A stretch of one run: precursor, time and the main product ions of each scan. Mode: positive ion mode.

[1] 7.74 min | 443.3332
[118.086,6]
[129.143,6]
[136.928,6]
[147.119,6]
[184.076,6]
[187.035,6]
[208.127,6]
[254.247,6]
[264.262,9]
[312.274,6]
[368.367,6]
[370.241,6]
[441.219,6]
[443.333,100]

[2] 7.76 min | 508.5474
[104.105,26]
[125.002,27]
[130.093,15]
[133.097,16]
[164.928,15]
[219.057,15]
[237.188,19]
[251.128,15]
[270.311,24]
[338.343,16]
[341.209,18]
[369.339,36]
[371.345,26]
[508.541,100]

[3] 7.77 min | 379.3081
[91.073,11]
[111.113,10]
[121.064,12]
[125.001,14]
[139.110,10]
[179.143,10]
[180.065,10]
[184.074,42]
[220.085,10]
[223.061,11]
[264.266,10]
[343.187,10]
[367.291,12]
[379.310,100]

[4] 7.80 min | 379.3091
[101.026,11]
[124.997,9]
[127.008,11]
[149.129,10]
[175.111,9]
[183.084,9]
[184.072,24]
[201.169,10]
[234.977,9]
[259.216,10]
[264.269,24]
[349.176,9]
[359.247,10]
[379.308,100]

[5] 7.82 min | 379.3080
[117.058,13]
[127.111,13]
[151.100,13]
[169.072,14]
[184.070,37]
[200.158,13]
[264.266,25]
[268.982,12]
[293.312,12]
[319.183,12]
[321.233,11]
[337.210,23]
[339.216,12]
[379.308,100]

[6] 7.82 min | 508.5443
[109.108,17]
[142.130,21]
[143.093,17]
[169.061,22]
[172.109,17]
[197.062,19]
[258.281,19]
[277.122,17]
[326.337,18]
[362.261,20]
[369.332,46]
[370.339,41]
[415.312,21]
[508.545,100]

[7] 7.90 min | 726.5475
[137.133,14]
[139.068,15]
[183.967,15]
[184.072,100]
[186.077,24]
[311.293,14]
[367.170,15]
[417.856,14]
[427.307,16]
[542.487,18]
[585.476,15]
[585.521,18]
[587.532,14]
[666.487,19]

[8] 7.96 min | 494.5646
[115.079,4]
[123.115,4]
[136.931,5]
[163.011,4]
[184.071,7]
[242.282,6]
[271.083,4]
[322.349,4]
[338.204,4]
[363.176,4]
[410.332,5]
[492.308,4]
[492.531,9]
[494.566,100]

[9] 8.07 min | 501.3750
[95.084,8]
[118.088,11]
[119.086,8]
[184.069,12]
[240.044,11]
[265.265,8]
[287.304,8]
[295.182,8]
[315.017,11]
[335.774,8]
[395.176,11]
[458.327,8]
[459.686,8]
[501.372,100]

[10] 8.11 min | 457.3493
[93.072,8]
[99.068,8]
[117.112,9]
[129.095,15]
[156.136,10]
[168.079,12]
[174.148,19]
[182.157,8]
[189.029,16]
[264.268,11]
[325.310,20]
[382.345,10]
[438.327,11]
[457.350,100]

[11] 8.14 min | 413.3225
[105.072,15]
[135.079,13]
[140.075,13]
[163.143,12]
[184.072,23]
[185.072,12]
[209.112,12]
[264.268,16]
[310.322,15]
[324.323,11]
[325.326,11]
[360.337,13]
[381.275,12]
[413.321,100]

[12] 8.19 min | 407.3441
[107.089,14]
[123.095,14]
[133.092,13]
[184.073,100]
[195.120,19]
[244.270,17]
[247.134,17]
[250.176,21]
[264.266,39]
[265.266,20]
[315.236,14]
[349.231,17]
[405.298,23]
[405.335,16]

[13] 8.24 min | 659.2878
[120.088,15]
[184.078,22]
[264.269,14]
[268.304,14]
[280.258,16]
[295.204,19]
[317.215,13]
[323.210,13]
[333.278,14]
[372.307,19]
[503.499,24]
[520.513,17]
[522.543,15]
[659.281,100]

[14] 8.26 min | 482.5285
[125.026,11]
[142.158,11]
[157.126,11]
[172.115,11]
[184.070,11]
[240.271,19]
[254.281,48]
[255.288,28]
[258.276,29]
[259.283,11]
[339.287,17]
[464.516,18]
[465.523,13]
[482.525,100]

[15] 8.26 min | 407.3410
[108.044,5]
[125.000,8]
[151.100,8]
[184.073,40]
[185.075,8]
[240.106,6]
[262.250,6]
[264.264,24]
[265.274,7]
[274.319,7]
[295.226,6]
[337.203,8]
[387.198,5]
[407.340,100]

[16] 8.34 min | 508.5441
[122.065,7]
[129.109,6]
[130.127,6]
[161.093,6]
[161.128,6]
[198.222,6]
[254.293,6]
[255.281,7]
[282.315,8]
[286.308,8]
[379.921,6]
[422.481,6]
[493.548,6]
[508.546,100]

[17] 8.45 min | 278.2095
[95.084,7]
[105.074,9]
[120.092,8]
[136.076,7]
[149.020,29]
[149.134,7]
[150.054,23]
[151.061,100]
[152.066,24]
[166.084,48]
[167.089,14]
[220.085,7]
[251.122,7]
[273.142,8]

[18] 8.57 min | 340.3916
[106.079,10]
[118.012,12]
[137.136,11]
[156.054,14]
[163.144,9]
[171.172,11]
[188.121,14]
[195.967,10]
[238.129,15]
[239.097,11]
[240.229,10]
[289.289,10]
[338.335,11]
[340.393,100]

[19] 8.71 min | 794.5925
[184.071,100]
[185.076,12]
[186.076,11]
[204.081,8]
[232.124,6]
[286.311,6]
[333.073,6]
[366.142,10]
[438.297,6]
[494.576,6]
[508.536,14]
[509.550,7]
[651.532,7]
[653.556,8]

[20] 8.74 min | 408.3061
[108.050,14]
[113.053,15]
[123.062,27]
[132.103,14]
[151.090,16]
[164.098,22]
[184.072,100]
[186.169,14]
[206.148,17]
[250.174,37]
[264.266,42]
[265.267,22]
[268.308,26]
[277.264,21]

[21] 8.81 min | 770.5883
[164.006,5]
[184.072,100]
[185.075,10]
[204.084,7]
[339.280,5]
[371.230,4]
[494.564,5]
[627.532,10]
[628.531,6]
[629.540,7]
[711.522,7]
[767.569,4]
[768.586,5]
[770.594,7]

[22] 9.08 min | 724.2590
[125.001,6]
[184.072,100]
[185.076,18]
[337.270,10]
[338.280,6]
[363.282,5]
[542.489,15]
[543.489,6]
[666.480,21]
[667.483,8]
[683.233,56]
[684.235,16]
[685.231,27]
[686.232,7]

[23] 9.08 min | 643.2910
[123.082,13]
[137.012,12]
[144.070,14]
[144.118,14]
[157.104,13]
[167.036,19]
[177.110,13]
[286.247,14]
[294.127,13]
[347.358,13]
[405.298,13]
[417.316,15]
[511.572,17]
[643.293,100]

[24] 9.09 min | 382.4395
[119.082,12]
[124.995,15]
[128.101,14]
[130.157,12]
[137.128,11]
[184.071,23]
[188.162,11]
[229.090,12]
[244.261,15]
[247.134,12]
[292.993,12]
[324.347,16]
[336.328,13]
[382.436,100]

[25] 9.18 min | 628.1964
[207.030,15]
[223.063,46]
[224.067,17]
[286.006,22]
[299.059,23]
[300.058,24]
[341.017,17]
[355.069,100]
[356.069,38]
[359.021,17]
[360.030,17]
[361.025,16]
[371.104,35]
[372.095,24]

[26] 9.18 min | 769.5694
[125.004,7]
[184.072,100]
[185.074,5]
[203.181,7]
[267.265,7]
[341.305,6]
[342.305,6]
[508.539,5]
[625.514,6]
[627.533,32]
[628.538,16]
[629.541,6]
[712.526,7]
[767.593,5]

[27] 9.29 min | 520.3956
[132.103,13]
[176.062,12]
[179.149,12]
[184.075,13]
[242.094,11]
[254.245,100]
[255.249,20]
[270.314,12]
[273.977,13]
[298.278,11]
[469.417,11]
[493.478,16]
[518.393,14]
[520.397,39]

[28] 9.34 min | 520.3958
[111.117,10]
[254.246,100]
[255.250,23]
[267.162,11]
[283.278,7]
[286.309,7]
[349.339,7]
[417.263,7]
[437.427,7]
[466.535,9]
[493.466,8]
[518.438,8]
[518.474,8]
[520.395,34]

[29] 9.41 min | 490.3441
[249.065,7]
[270.314,6]
[282.281,8]
[305.127,18]
[319.162,6]
[361.191,100]
[361.349,6]
[362.198,21]
[363.193,6]
[417.253,39]
[418.256,19]
[454.399,6]
[474.317,13]
[487.316,6]

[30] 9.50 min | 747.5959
[124.087,9]
[184.072,100]
[185.073,5]
[603.531,22]
[604.531,8]
[605.550,12]
[606.548,6]
[607.557,4]
[684.487,5]
[709.379,39]
[711.383,4]
[744.582,12]
[745.559,5]
[747.599,17]

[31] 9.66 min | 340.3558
[105.066,8]
[107.088,11]
[116.105,8]
[117.105,9]
[121.070,9]
[125.002,8]
[136.118,7]
[139.148,9]
[228.234,10]
[256.270,8]
[284.295,16]
[304.216,8]
[338.342,8]
[340.356,100]

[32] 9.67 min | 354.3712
[98.071,11]
[102.091,21]
[107.062,12]
[123.079,11]
[124.999,37]
[125.135,11]
[130.121,20]
[132.987,11]
[184.072,100]
[264.268,46]
[284.295,38]
[285.292,11]
[286.292,13]
[354.369,50]

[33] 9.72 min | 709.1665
[147.112,5]
[184.072,100]
[185.075,21]
[185.134,7]
[186.075,21]
[265.252,6]
[272.259,5]
[327.246,5]
[431.081,5]
[571.510,7]
[622.021,6]
[707.171,15]
[707.490,5]
[709.165,20]

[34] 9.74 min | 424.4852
[96.081,13]
[107.083,15]
[121.103,15]
[123.123,18]
[126.127,16]
[132.076,15]
[152.037,14]
[172.170,21]
[201.203,13]
[268.301,15]
[272.295,14]
[373.359,14]
[377.283,14]
[424.484,100]

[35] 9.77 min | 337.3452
[97.103,58]
[107.089,61]
[109.101,63]
[110.105,100]
[130.118,61]
[154.120,74]
[166.163,66]
[196.109,93]
[213.111,84]
[216.074,61]
[240.087,69]
[268.301,70]
[319.160,62]
[335.293,69]

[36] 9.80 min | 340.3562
[95.087,3]
[117.066,3]
[158.139,4]
[172.174,3]
[173.133,3]
[182.056,4]
[184.073,6]
[202.162,3]
[295.168,3]
[296.147,4]
[296.310,3]
[338.175,3]
[338.338,11]
[340.356,100]

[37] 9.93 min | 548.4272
[273.145,17]
[282.276,100]
[282.317,21]
[283.287,19]
[285.262,25]
[296.332,25]
[419.234,19]
[488.387,24]
[489.384,22]
[492.553,22]
[508.543,79]
[509.546,65]
[545.426,23]
[548.428,89]

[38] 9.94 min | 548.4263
[194.156,19]
[244.270,19]
[282.277,100]
[283.274,33]
[284.259,16]
[419.233,41]
[487.373,42]
[492.551,29]
[501.398,17]
[502.435,21]
[508.548,69]
[509.545,21]
[546.426,28]
[548.429,79]

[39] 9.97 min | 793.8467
[164.011,17]
[184.073,98]
[185.077,19]
[186.075,14]
[508.545,100]
[509.550,41]
[510.553,14]
[606.551,10]
[655.565,9]
[731.500,12]
[735.527,9]
[789.619,9]
[790.531,11]
[791.529,9]

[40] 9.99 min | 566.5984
[118.090,86]
[149.023,71]
[226.259,76]
[264.266,100]
[282.318,86]
[284.297,64]
[312.281,61]
[338.172,62]
[386.315,67]
[508.534,98]
[508.564,83]
[520.575,87]
[564.422,70]
[564.603,91]

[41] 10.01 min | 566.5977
[109.103,53]
[209.000,61]
[282.313,100]
[284.291,67]
[286.305,61]
[425.397,70]
[426.423,54]
[433.334,51]
[434.397,46]
[435.326,49]
[445.393,56]
[500.544,52]
[506.553,49]
[564.609,57]

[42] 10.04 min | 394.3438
[125.002,12]
[130.157,12]
[134.094,11]
[136.120,10]
[153.068,10]
[155.121,16]
[168.080,11]
[184.070,12]
[214.220,13]
[227.195,13]
[264.268,13]
[320.335,10]
[336.192,11]
[394.346,100]

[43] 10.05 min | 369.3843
[109.075,63]
[109.100,100]
[116.057,58]
[117.115,66]
[123.117,54]
[129.109,53]
[167.105,57]
[186.182,73]
[227.120,61]
[282.313,88]
[296.310,63]
[324.322,74]
[325.333,90]
[326.335,72]

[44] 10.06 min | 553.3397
[254.281,24]
[266.284,16]
[282.273,11]
[282.312,26]
[286.304,11]
[441.216,12]
[492.546,16]
[493.552,16]
[497.277,100]
[498.283,19]
[508.539,20]
[509.545,18]
[510.553,21]
[550.628,19]

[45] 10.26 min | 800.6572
[184.072,100]
[185.076,24]
[264.267,13]
[282.282,17]
[297.207,7]
[590.641,7]
[602.582,12]
[603.591,13]
[604.603,12]
[621.596,8]
[661.615,9]
[745.476,9]
[783.687,8]
[797.758,7]

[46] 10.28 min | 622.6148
[109.102,6]
[227.208,7]
[252.266,15]
[264.267,100]
[265.270,23]
[282.280,21]
[282.307,6]
[397.273,6]
[508.546,18]
[509.553,7]
[604.588,7]
[619.578,9]
[620.532,8]
[622.606,7]

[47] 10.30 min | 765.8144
[164.007,37]
[184.072,100]
[185.074,30]
[203.178,13]
[341.308,17]
[342.312,11]
[480.513,47]
[481.516,11]
[482.519,18]
[508.545,58]
[509.551,19]
[625.521,20]
[626.520,13]
[627.536,32]

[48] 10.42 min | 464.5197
[122.099,16]
[183.060,14]
[214.252,23]
[240.268,14]
[242.280,17]
[243.288,16]
[244.266,14]
[254.284,36]
[282.275,31]
[284.258,28]
[284.295,16]
[462.393,33]
[462.429,16]
[464.518,100]

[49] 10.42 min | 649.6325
[150.032,6]
[162.106,7]
[166.117,7]
[247.243,9]
[252.268,24]
[262.251,12]
[264.267,100]
[265.268,31]
[282.275,15]
[286.318,8]
[517.403,6]
[537.265,7]
[647.612,7]
[647.650,10]

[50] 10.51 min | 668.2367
[121.051,17]
[127.062,16]
[132.100,19]
[144.108,25]
[145.136,19]
[163.099,26]
[188.075,20]
[264.269,17]
[269.308,17]
[277.794,22]
[286.307,21]
[536.564,20]
[666.484,18]
[666.596,100]

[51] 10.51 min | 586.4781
[109.075,11]
[110.069,10]
[132.105,11]
[133.087,11]
[137.134,11]
[258.280,12]
[264.264,12]
[283.276,13]
[361.277,16]
[469.377,13]
[583.602,23]
[584.513,13]
[584.616,12]
[586.481,100]

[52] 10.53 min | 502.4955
[124.088,24]
[132.096,22]
[133.067,17]
[138.087,15]
[165.171,14]
[286.318,13]
[385.245,14]
[395.172,13]
[411.323,13]
[445.296,13]
[455.387,16]
[462.421,37]
[500.518,65]
[502.496,100]

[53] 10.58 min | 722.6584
[144.115,14]
[184.072,77]
[286.311,18]
[311.274,20]
[397.178,14]
[480.512,15]
[498.290,19]
[542.496,24]
[578.520,26]
[579.538,19]
[605.548,18]
[666.485,52]
[719.824,15]
[722.658,100]

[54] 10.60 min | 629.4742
[111.092,13]
[123.092,13]
[139.131,13]
[152.089,21]
[169.092,13]
[286.314,25]
[315.193,16]
[317.206,17]
[319.219,14]
[434.402,14]
[481.515,13]
[627.555,18]
[627.659,21]
[629.476,100]

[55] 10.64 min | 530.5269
[124.084,15]
[133.104,14]
[147.085,13]
[195.014,15]
[229.175,11]
[241.210,17]
[254.247,11]
[269.250,17]
[287.304,16]
[301.137,13]
[362.344,11]
[512.531,13]
[528.551,100]
[530.526,37]

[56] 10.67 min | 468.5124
[157.094,9]
[172.108,9]
[214.252,10]
[240.266,16]
[242.246,11]
[244.260,60]
[254.284,22]
[258.279,19]
[268.297,17]
[272.296,10]
[451.530,11]
[465.524,13]
[466.528,49]
[468.512,100]

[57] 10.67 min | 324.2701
[97.109,7]
[116.051,13]
[124.108,6]
[126.033,6]
[128.053,10]
[131.082,7]
[154.071,10]
[171.120,7]
[178.083,8]
[235.132,7]
[238.163,7]
[283.148,6]
[286.318,9]
[324.271,100]

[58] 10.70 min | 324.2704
[110.101,18]
[148.988,11]
[184.199,10]
[188.116,10]
[190.119,12]
[200.056,17]
[203.102,12]
[212.020,12]
[249.142,11]
[265.127,12]
[286.314,19]
[293.023,10]
[322.148,16]
[324.269,100]

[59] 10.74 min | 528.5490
[95.088,10]
[119.084,8]
[140.141,8]
[269.246,9]
[282.317,8]
[287.315,13]
[383.230,8]
[480.516,10]
[486.529,10]
[507.568,8]
[525.605,100]
[526.536,12]
[526.603,31]
[528.548,88]

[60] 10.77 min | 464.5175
[127.115,12]
[185.156,14]
[198.093,11]
[225.043,15]
[235.163,14]
[241.272,13]
[242.282,28]
[254.276,12]
[256.262,11]
[260.983,15]
[266.283,12]
[270.318,15]
[339.100,11]
[464.520,100]

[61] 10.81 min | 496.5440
[124.112,10]
[238.252,7]
[240.270,8]
[242.280,8]
[256.258,15]
[258.276,15]
[268.295,8]
[273.294,9]
[282.310,8]
[421.207,11]
[478.541,9]
[479.536,7]
[494.566,78]
[496.545,100]

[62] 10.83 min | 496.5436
[107.085,6]
[159.982,7]
[175.148,7]
[238.255,9]
[244.257,8]
[254.284,24]
[258.281,10]
[272.296,11]
[282.314,7]
[348.321,6]
[422.402,10]
[478.543,12]
[494.566,100]
[496.541,73]

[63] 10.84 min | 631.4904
[111.121,15]
[124.085,24]
[125.073,17]
[258.282,15]
[319.230,19]
[367.200,16]
[371.747,14]
[461.212,16]
[575.546,15]
[587.487,15]
[616.586,15]
[629.576,31]
[629.619,16]
[631.487,100]

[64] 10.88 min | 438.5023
[108.087,5]
[121.062,6]
[214.249,5]
[240.260,5]
[242.285,9]
[243.261,6]
[244.258,11]
[296.303,6]
[399.225,5]
[408.413,7]
[418.392,5]
[436.355,5]
[436.484,5]
[438.501,100]

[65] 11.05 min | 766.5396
[120.967,17]
[141.088,13]
[164.007,37]
[170.120,13]
[184.073,100]
[192.004,13]
[341.302,21]
[463.452,15]
[467.375,14]
[625.518,22]
[627.529,21]
[628.541,24]
[629.544,15]
[763.691,13]

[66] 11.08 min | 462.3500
[129.068,28]
[137.129,28]
[141.131,31]
[148.981,32]
[159.115,27]
[210.145,26]
[242.279,45]
[253.857,25]
[254.288,28]
[377.171,25]
[417.334,39]
[419.276,27]
[446.455,28]
[462.345,100]

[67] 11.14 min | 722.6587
[184.072,39]
[185.088,17]
[308.289,17]
[333.304,23]
[522.600,20]
[523.647,18]
[576.543,22]
[577.529,19]
[578.521,19]
[719.530,24]
[719.803,21]
[720.542,23]
[720.820,22]
[722.659,100]

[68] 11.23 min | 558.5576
[125.097,17]
[140.103,14]
[173.023,13]
[200.208,14]
[270.271,13]
[280.261,14]
[286.306,18]
[298.311,12]
[312.288,27]
[436.953,12]
[448.157,13]
[555.560,30]
[556.566,14]
[558.555,100]

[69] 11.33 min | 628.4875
[163.146,7]
[165.112,6]
[181.099,8]
[187.144,6]
[205.127,7]
[217.107,7]
[282.307,7]
[286.302,8]
[492.552,6]
[511.570,6]
[560.500,100]
[561.505,22]
[562.503,10]
[626.652,14]

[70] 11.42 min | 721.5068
[184.072,9]
[264.275,6]
[495.260,18]
[551.327,34]
[552.329,18]
[577.516,8]
[578.513,11]
[607.390,58]
[608.399,25]
[609.396,7]
[663.450,33]
[664.457,45]
[665.471,8]
[685.436,100]

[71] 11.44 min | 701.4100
[121.099,6]
[133.093,11]
[166.079,7]
[181.160,7]
[184.072,100]
[185.088,8]
[326.272,7]
[339.313,7]
[376.249,7]
[501.344,7]
[607.409,7]
[698.583,10]
[698.627,8]
[701.408,58]

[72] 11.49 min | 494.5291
[116.109,13]
[173.987,16]
[244.273,16]
[254.295,14]
[268.304,14]
[272.252,13]
[272.295,23]
[283.311,13]
[293.234,16]
[352.396,16]
[450.507,13]
[479.548,13]
[492.551,24]
[494.530,100]

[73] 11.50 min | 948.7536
[282.276,21]
[283.148,20]
[286.250,15]
[289.223,15]
[289.254,14]
[290.160,22]
[290.212,16]
[607.395,32]
[608.405,27]
[663.379,13]
[663.453,100]
[663.591,14]
[664.458,60]
[665.461,17]

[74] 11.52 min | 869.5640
[81.066,5]
[149.070,4]
[150.066,9]
[165.111,12]
[166.093,7]
[166.119,5]
[202.139,4]
[205.125,5]
[207.122,100]
[207.150,7]
[208.109,32]
[208.175,4]
[209.105,33]
[209.209,4]

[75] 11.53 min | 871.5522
[150.065,7]
[165.112,17]
[205.144,6]
[206.114,5]
[206.154,8]
[207.123,100]
[208.109,28]
[209.106,30]
[209.138,9]
[210.113,9]
[211.094,18]
[212.092,5]
[213.112,10]
[215.079,5]

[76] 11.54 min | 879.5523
[174.107,7]
[213.073,6]
[213.110,30]
[213.170,6]
[214.118,21]
[215.087,24]
[215.122,15]
[216.123,16]
[217.104,100]
[218.105,14]
[218.134,8]
[219.150,6]
[220.985,6]
[686.428,9]

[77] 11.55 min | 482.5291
[121.070,6]
[182.088,3]
[214.249,3]
[226.252,7]
[254.284,21]
[256.300,5]
[258.278,14]
[272.298,4]
[415.288,4]
[461.534,4]
[464.524,12]
[465.525,12]
[480.548,24]
[482.529,100]

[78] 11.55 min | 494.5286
[123.122,8]
[240.269,8]
[242.246,13]
[242.286,9]
[244.263,9]
[249.104,8]
[254.283,8]
[268.302,17]
[300.279,8]
[333.200,8]
[359.323,8]
[491.376,8]
[492.549,14]
[494.533,100]

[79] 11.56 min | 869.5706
[106.067,10]
[148.083,7]
[150.063,22]
[189.126,7]
[191.078,7]
[203.126,14]
[204.122,11]
[205.108,9]
[206.101,9]
[206.129,17]
[207.123,100]
[208.113,24]
[209.106,29]
[210.113,10]

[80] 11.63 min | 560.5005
[90.980,6]
[123.036,5]
[282.282,5]
[284.294,4]
[286.318,6]
[347.284,5]
[369.183,5]
[403.307,5]
[419.471,5]
[545.536,5]
[557.484,7]
[557.571,5]
[558.557,48]
[560.500,100]

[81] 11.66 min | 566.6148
[104.072,15]
[149.022,13]
[254.281,19]
[256.265,14]
[282.277,15]
[282.315,100]
[283.315,25]
[284.292,29]
[510.558,22]
[520.582,48]
[521.587,20]
[548.574,18]
[550.556,11]
[564.643,10]

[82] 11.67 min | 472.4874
[118.051,8]
[130.095,9]
[226.249,8]
[232.145,8]
[262.230,9]
[282.295,8]
[298.308,19]
[340.318,10]
[341.316,7]
[358.327,11]
[469.541,27]
[470.376,21]
[470.542,19]
[472.487,100]

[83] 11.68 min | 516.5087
[109.098,9]
[112.119,9]
[170.964,10]
[213.243,10]
[232.142,10]
[252.266,16]
[265.261,9]
[282.277,10]
[297.179,11]
[384.238,10]
[467.368,10]
[513.574,12]
[514.470,9]
[514.533,100]

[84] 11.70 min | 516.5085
[130.159,10]
[254.248,34]
[256.155,12]
[264.270,14]
[269.256,12]
[274.075,12]
[282.275,23]
[323.381,13]
[377.341,12]
[441.795,10]
[512.589,11]
[513.576,28]
[514.534,100]
[514.651,12]

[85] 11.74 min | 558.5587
[98.077,7]
[124.088,14]
[149.137,7]
[172.974,6]
[191.108,6]
[243.289,7]
[280.255,6]
[284.035,7]
[296.293,6]
[300.286,6]
[516.514,6]
[556.426,8]
[556.572,9]
[558.557,100]

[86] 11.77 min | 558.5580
[119.008,12]
[132.103,15]
[140.073,12]
[149.117,13]
[216.095,13]
[279.221,14]
[298.284,13]
[304.288,13]
[305.128,12]
[398.959,14]
[516.511,24]
[556.590,25]
[556.601,13]
[558.559,100]

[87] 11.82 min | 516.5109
[163.128,13]
[194.137,15]
[205.055,12]
[254.244,19]
[260.254,12]
[268.300,11]
[282.272,26]
[429.364,10]
[459.431,10]
[512.835,12]
[513.575,26]
[514.218,12]
[514.534,100]
[516.517,43]

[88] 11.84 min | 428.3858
[108.087,16]
[123.082,14]
[131.959,14]
[148.981,12]
[203.056,13]
[204.089,15]
[254.060,16]
[259.072,13]
[296.333,13]
[306.191,15]
[385.240,12]
[410.371,12]
[426.470,14]
[428.387,100]

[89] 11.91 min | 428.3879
[133.097,7]
[135.118,6]
[147.121,8]
[181.080,6]
[183.068,6]
[197.084,6]
[202.210,7]
[266.296,8]
[297.128,6]
[301.327,6]
[310.198,6]
[331.037,6]
[371.398,6]
[428.387,100]

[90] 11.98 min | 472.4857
[104.968,4]
[111.153,3]
[122.096,4]
[165.096,3]
[166.055,3]
[181.083,6]
[207.027,4]
[217.037,4]
[292.142,4]
[372.364,4]
[465.281,3]
[469.541,11]
[470.544,10]
[472.487,100]

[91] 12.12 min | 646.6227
[109.078,10]
[111.091,18]
[173.041,12]
[190.125,10]
[252.265,32]
[258.291,10]
[264.266,100]
[280.261,10]
[282.276,41]
[368.389,11]
[493.558,10]
[632.627,13]
[643.553,11]
[646.628,56]

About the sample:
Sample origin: Homo sapiens
MS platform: maXis
Clinical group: cystic fibrosis
Dose: pH 6.5
Treatment: culture in medium at set pH
Material: cystic fibrosis sputum
Dataset: WinCF pH Experiment Dec 2015
Tags: Cystic Fibrosis
